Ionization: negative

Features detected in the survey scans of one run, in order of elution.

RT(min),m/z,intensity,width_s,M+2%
7.37,146.888,5.1e0,5,-
7.38,118.994,8.1e0,5,-
7.39,170.833,6.1e0,6,-
7.40,178.982,6.8e0,4,-
7.41,145.931,1.1e1,9,-
7.41,134.894,1.1e1,5,-
7.41,104.928,4.1e0,9,-
7.42,183.017,1.6e1,4,-
7.42,188.898,4.1e0,3,-
7.42,476.107,1.6e1,9,-
7.42,229.014,5.1e0,3,-
7.43,123.905,7.6e0,5,-
7.44,103.923,1.4e1,9,-
7.44,135.895,8.1e0,4,-
7.44,182.903,3.0e0,4,-
7.45,136.899,1.0e1,6,-
7.45,477.109,7.1e0,3,-
7.45,205.838,6.1e0,5,-
7.47,183.013,1.2e1,4,-
7.47,134.898,1.1e1,5,-
7.47,217.865,8.2e0,7,-
7.47,118.988,6.1e0,9,-
7.47,128.939,3.0e0,2,-
7.48,115.922,3.3e1,26,-
7.48,187.976,4.1e0,4,-
7.48,195.802,3.0e0,4,-
7.48,100.931,1.9e1,8,-
7.49,469.787,7.1e0,5,-
7.49,262.858,6.1e0,3,-
7.49,112.984,5.1e0,3,-
7.50,102.948,2.6e1,9,-
7.50,143.099,6.2e0,2,-
7.50,401.146,2.0e0,6,-
7.51,141.868,7.1e0,7,-
7.52,458.148,1.8e1,3,-
7.52,178.980,9.1e0,7,-
7.52,126.878,4.2e0,6,-
7.53,206.970,1.9e1,7,-
7.53,143.865,4.1e0,3,-
7.53,207.838,7.1e0,7,-
7.53,162.892,5.2e0,4,-
7.53,189.861,3.0e0,5,-
7.54,174.876,9.1e0,4,-
7.54,168.842,5.1e0,6,-
7.55,125.875,3.0e1,4,-
7.55,114.935,1.2e1,9,-
7.55,229.017,6.1e0,4,-
7.55,199.810,4.1e0,3,-
7.55,591.284,2.0e0,4,-
7.56,180.866,5.1e0,3,-
7.56,165.898,4.9e0,3,-
7.57,215.874,7.6e0,6,-
7.57,157.866,7.1e0,3,-
7.58,180.894,1.1e1,3,-
7.59,190.922,1.1e1,3,-
7.59,557.277,4.1e0,5,-
7.59,173.877,1.3e1,5,-
7.59,218.863,1.1e1,4,-
7.59,197.816,6.1e0,3,-
7.60,114.931,1.2e1,5,-
7.60,122.898,6.1e0,5,-
7.60,129.879,5.1e0,4,-
7.60,198.873,3.0e0,6,-
7.61,144.921,1.3e1,8,-
7.61,183.012,1.3e1,7,-
7.61,123.904,6.1e0,4,-
7.62,1871.938,2.0e0,4,-
7.63,134.990,9.5e0,13,-
7.63,152.904,4.1e0,7,-
7.63,142.945,3.0e0,2,-
7.63,695.154,2.0e0,4,-
7.64,174.872,9.1e0,2,-
7.64,469.781,4.1e0,6,-
7.64,118.010,2.0e0,4,-
7.66,123.911,4.1e0,4,-
7.66,405.259,3.0e0,3,-
7.67,205.838,4.1e0,3,-
7.67,170.830,4.1e0,3,-
7.67,555.293,3.0e0,3,-
7.67,587.347,3.0e0,6,-
7.68,100.930,2.1e1,6,-
7.68,176.856,1.1e1,5,-
7.68,145.863,2.0e0,4,-
7.68,307.856,2.0e0,4,-
7.69,118.940,9.1e0,5,-
7.69,122.893,5.1e0,4,-
7.69,160.893,3.0e0,4,-
7.70,143.860,3.0e0,4,-
7.70,492.093,3.0e0,5,-
7.70,125.874,2.8e1,13,-
7.70,352.852,5.1e0,4,-
7.71,168.836,4.1e0,5,-
7.71,170.867,3.0e0,3,-
7.71,165.839,3.0e0,5,-
7.72,183.017,1.1e1,6,-
7.72,155.870,4.6e0,5,-
7.72,113.928,4.1e0,5,-
7.72,119.904,2.0e0,3,-
7.72,522.250,2.0e0,4,-
7.72,981.390,2.0e0,3,-
